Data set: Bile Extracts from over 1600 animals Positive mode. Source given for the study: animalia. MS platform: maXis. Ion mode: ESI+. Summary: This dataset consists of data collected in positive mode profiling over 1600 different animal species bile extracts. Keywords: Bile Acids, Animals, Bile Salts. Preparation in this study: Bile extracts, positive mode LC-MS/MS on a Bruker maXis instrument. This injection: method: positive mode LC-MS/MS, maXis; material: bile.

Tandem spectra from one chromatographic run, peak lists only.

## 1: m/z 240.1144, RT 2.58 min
strong (>30%): 198.104 141.011 125.015
medium (5-30%): 209.074 191.058 171.093 167.023 165.048 163.028 156.093 151.025 149.008 143.006 139.028 130.076 128.063 127.010 126.012 113.014
weak (<5%): 211.079 154.058 140.968 138.996 129.065 126.977

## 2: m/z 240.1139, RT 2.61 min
strong (>30%): 141.009 125.014
medium (5-30%): 209.070 198.100 191.059 165.045 163.033 156.092 149.014 143.008 142.010 128.059 127.011 126.018 113.015
weak (<5%): 138.994

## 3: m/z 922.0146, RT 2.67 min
strong (>30%): 922.015
medium (5-30%): 301.073
weak (<5%): 789.984 677.971 303.072 302.069 146.067

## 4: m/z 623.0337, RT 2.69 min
strong (>30%): 623.032 558.015 540.007 477.990
medium (5-30%): 541.011 475.993 457.985 455.987 415.974 413.976 393.969 351.960 331.955 289.940 269.936
weak (<5%): 559.021 478.984 373.968 353.954 352.941 349.960 329.958 290.923 287.947 125.990

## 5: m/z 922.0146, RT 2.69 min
strong (>30%): 922.015
medium (5-30%): 301.071
weak (<5%): 887.232 799.867 791.969 789.995 785.051 761.513 749.998 699.540 677.995 677.952 622.046 565.968 556.557 497.005 339.910 303.081 302.064 301.134 301.028 280.081

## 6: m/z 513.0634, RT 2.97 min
strong (>30%): 271.059
medium (5-30%): 351.013 350.958 272.060 243.071
weak (<5%): 476.215 352.020 331.959 286.081 257.111 219.114 197.078 166.074

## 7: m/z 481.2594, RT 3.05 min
strong (>30%): 481.262
medium (5-30%): 332.237 261.040 222.017 205.024 184.074 182.047 141.014

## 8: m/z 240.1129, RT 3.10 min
strong (>30%): 141.010 127.012 125.014
medium (5-30%): 209.069 191.061 179.061 165.031 163.030 151.032 143.006 128.060 126.016
weak (<5%): 193.062 181.059 156.093 149.010 138.995 128.017 115.052 113.015

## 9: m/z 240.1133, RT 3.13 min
strong (>30%): 127.012 125.014
medium (5-30%): 209.072 193.060 191.061 163.030 156.095 143.007 141.009 138.993 130.078 128.063 126.020 113.015
weak (<5%): 165.031 149.016

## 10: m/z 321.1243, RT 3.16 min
strong (>30%): 321.127
medium (5-30%): 305.073 303.113 239.050 221.115 190.056 172.048 130.034 130.017 98.063
weak (<5%): 319.142 273.098 271.086 255.179 251.813 245.117 232.059 231.067 219.060 202.002 201.103 197.986 155.113 140.021

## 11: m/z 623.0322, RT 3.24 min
strong (>30%): 623.033 558.017 540.006 477.989
medium (5-30%): 541.011 478.979 475.993 457.987 455.988 415.971 413.975 395.966 393.968 373.967 353.955 351.959 331.953 290.931 289.943
weak (<5%): 559.023 539.882 329.959 311.947 291.938 287.944 125.991

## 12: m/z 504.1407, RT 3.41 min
strong (>30%): 265.068 243.087
medium (5-30%): 335.066 280.070 244.091

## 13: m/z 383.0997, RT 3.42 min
strong (>30%): 335.062 243.088
medium (5-30%): 353.072 349.024 331.016 317.055 264.051 244.089 225.075 216.078 199.096 173.094 172.087
weak (<5%): 336.074 280.068 200.084

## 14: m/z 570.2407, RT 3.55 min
strong (>30%): 570.239
medium (5-30%): 552.236 148.005
weak (<5%): 568.210 567.206 554.233 554.095 553.236 550.250 550.183 536.270 535.220 534.224 534.145 534.109 532.213 518.264 517.236 517.185 516.209 500.229 498.204 489.994 488.151 482.244 443.225 429.252 425.243 387.196 373.210 369.149 257.108 243.095 198.114 185.067 149.007

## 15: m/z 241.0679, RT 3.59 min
strong (>30%): 216.076 198.065 172.085 127.013
medium (5-30%): 222.087 217.078 208.064 200.081 197.082 191.033 190.097 181.045 167.036 166.034 158.069 156.059 154.079 145.077 144.092 131.072 130.062 128.061 126.027 125.014 118.065 116.057 103.053
weak (<5%): 209.041 193.068 182.074 162.075 153.032 144.072 135.060

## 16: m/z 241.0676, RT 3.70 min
strong (>30%): 216.074 181.041 172.087 140.989 138.993
medium (5-30%): 222.083 211.154 207.110 206.089 200.083 198.072 190.097 183.038 182.990 182.048 173.087 170.069 167.028 166.008 165.033 165.009 159.111 155.081 154.995 154.085 145.067 143.019 139.984 130.064 129.065 128.982 127.011 126.015
weak (<5%): 210.925 158.087 154.043

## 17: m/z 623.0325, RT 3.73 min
strong (>30%): 623.032 558.016 540.005 477.988
medium (5-30%): 541.005 475.994 457.985 455.987 415.972 413.977 393.968 373.965 351.959 333.947 331.955 289.941 287.948
weak (<5%): 478.992 395.968 290.929 125.992

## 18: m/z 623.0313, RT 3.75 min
strong (>30%): 623.032 558.017 540.006 477.987
medium (5-30%): 541.011 478.984 475.994 457.984 455.986 415.973 413.977 393.971 351.959 331.952 289.943
weak (<5%): 395.962 373.961 353.954 287.951 269.937 125.990

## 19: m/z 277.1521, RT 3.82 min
strong (>30%): 235.106 189.102 102.037
medium (5-30%): 258.091 236.108 235.023 230.958 225.998 221.107 219.057 218.107 214.152 203.062 192.084 190.110 187.073 187.033 176.007 163.025 161.111 159.087 158.101 147.089 132.045

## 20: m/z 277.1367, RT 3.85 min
strong (>30%): 277.136
medium (5-30%): 235.108 233.111 221.113 217.995 102.039
weak (<5%): 272.986 258.050 222.114 220.053 189.100 145.054 123.060 118.079 104.030 103.980 102.012

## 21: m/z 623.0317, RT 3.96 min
strong (>30%): 623.030 558.015 540.006 477.987
medium (5-30%): 541.009 475.993 457.983 455.987 415.973 413.975 393.970 351.959 331.953 289.942
weak (<5%): 559.023 478.985 395.965 353.954 349.966 290.926 269.937

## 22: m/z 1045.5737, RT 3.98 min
strong (>30%): 514.279 496.272 479.266 478.261
medium (5-30%): 536.267 532.296 516.277 515.287 498.277 497.276 480.272 462.262 460.252 335.236
weak (<5%): 533.293 353.242

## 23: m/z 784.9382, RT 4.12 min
strong (>30%): 538.280 480.275 462.265
medium (5-30%): 540.281 539.282 521.275 520.270 516.298 502.251 499.287 498.286 481.276 464.267 463.268 413.266 337.249
weak (<5%): 395.256 338.258

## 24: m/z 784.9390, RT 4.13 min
strong (>30%): 539.284 538.280 480.275 462.265
medium (5-30%): 540.282 521.272 520.269 516.297 502.261 499.290 498.287 481.280 464.271 463.270 413.265 395.254 338.256 337.251
weak (<5%): 482.281

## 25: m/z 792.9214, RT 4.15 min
strong (>30%): 480.276 463.271 462.265
medium (5-30%): 554.247 538.273 516.294 500.218 499.285 498.289 481.276 464.269 338.255 337.252
weak (<5%): 518.227 501.210

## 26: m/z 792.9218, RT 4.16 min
strong (>30%): 480.278 462.265
medium (5-30%): 554.246 538.279 516.300 500.216 498.287 481.284 464.268 463.268 337.252
weak (<5%): 499.298 338.252

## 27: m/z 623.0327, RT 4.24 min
strong (>30%): 623.033 558.018 540.006 477.988
medium (5-30%): 541.008 478.986 475.993 457.983 455.987 415.972 413.976 393.970 351.960 331.953 289.943
weak (<5%): 373.964 353.954 291.937 290.925 287.948 269.935

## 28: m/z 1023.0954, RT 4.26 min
strong (>30%): 516.296 498.286 480.276 462.266
medium (5-30%): 1014.598 1013.577 1013.507 538.279 518.300 517.288 500.311 499.289 499.240 482.279 481.279 464.270 463.269 337.251
weak (<5%): 1015.569 465.263

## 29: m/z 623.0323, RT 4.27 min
strong (>30%): 623.032 558.015 540.006 477.988
medium (5-30%): 541.010 475.993 457.985 455.987 415.973 413.976 393.969 351.960 331.954 289.943
weak (<5%): 559.016 478.987 395.966 391.974 353.953 290.926 125.992

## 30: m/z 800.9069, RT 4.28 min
strong (>30%): 480.274 463.267 462.266
medium (5-30%): 570.215 552.215 539.281 538.285 535.193 534.202 517.303 516.301 516.189 499.289 498.288 481.280 464.266 338.255 337.249 208.062
weak (<5%): 517.197

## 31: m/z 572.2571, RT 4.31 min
strong (>30%): 534.195 517.189 516.183
medium (5-30%): 572.251 570.217 569.301 555.264 555.187 554.224 553.206 552.208 536.209 535.191 519.178 518.226 518.170 516.026 501.167 491.338 491.240 480.274 474.318 473.316 462.272 408.089 405.966 380.027 354.018 337.257 293.182 253.191 208.062 199.153 188.080 173.135 161.128

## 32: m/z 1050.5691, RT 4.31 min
strong (>30%): 538.279 516.299 480.277 462.265
medium (5-30%): 1031.609 540.281 539.285 520.276 518.298 517.304 499.285 498.285 481.273 463.268
weak (<5%): 337.252

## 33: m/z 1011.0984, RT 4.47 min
strong (>30%): 522.284 482.293 465.285 464.281
medium (5-30%): 1000.605 999.603 524.288 523.289 516.299 504.272 500.302 498.289 483.294 480.276 466.282 462.267
weak (<5%): 501.303

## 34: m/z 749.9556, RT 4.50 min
strong (>30%): 464.281
medium (5-30%): 482.292 466.281 465.285

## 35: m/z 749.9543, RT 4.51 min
strong (>30%): 465.285 464.281
medium (5-30%): 482.292 466.284

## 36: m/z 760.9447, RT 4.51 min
strong (>30%): 522.285 465.284 464.281
medium (5-30%): 524.290 523.288 505.281 504.274 487.267 486.263 483.298 482.290 466.281

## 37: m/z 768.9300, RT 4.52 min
strong (>30%): 465.286 464.281
medium (5-30%): 522.287 504.276 502.230 482.295 466.284 339.268
weak (<5%): 523.291

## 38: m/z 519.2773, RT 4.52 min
strong (>30%): 502.230 486.264 465.284 464.281 148.002
medium (5-30%): 504.270 503.235 487.267 466.280 463.270 462.267 339.267 337.252 321.254 314.142 302.138 215.177 208.065 202.167 201.164 175.148 161.131 149.132 126.022
weak (<5%): 486.162 382.206 354.175 338.252 229.157 189.161 147.115

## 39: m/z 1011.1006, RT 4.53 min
strong (>30%): 522.283 482.292 465.286 464.281
medium (5-30%): 1000.598 999.607 524.289 523.287 516.299 504.277 501.304 500.304 498.288 483.296 480.274 466.283 462.266
weak (<5%): 484.295

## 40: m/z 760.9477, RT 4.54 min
strong (>30%): 522.284 465.283 464.280
medium (5-30%): 524.284 523.284 505.280 504.273 487.267 486.266 483.293 482.290 466.282
weak (<5%): 462.269
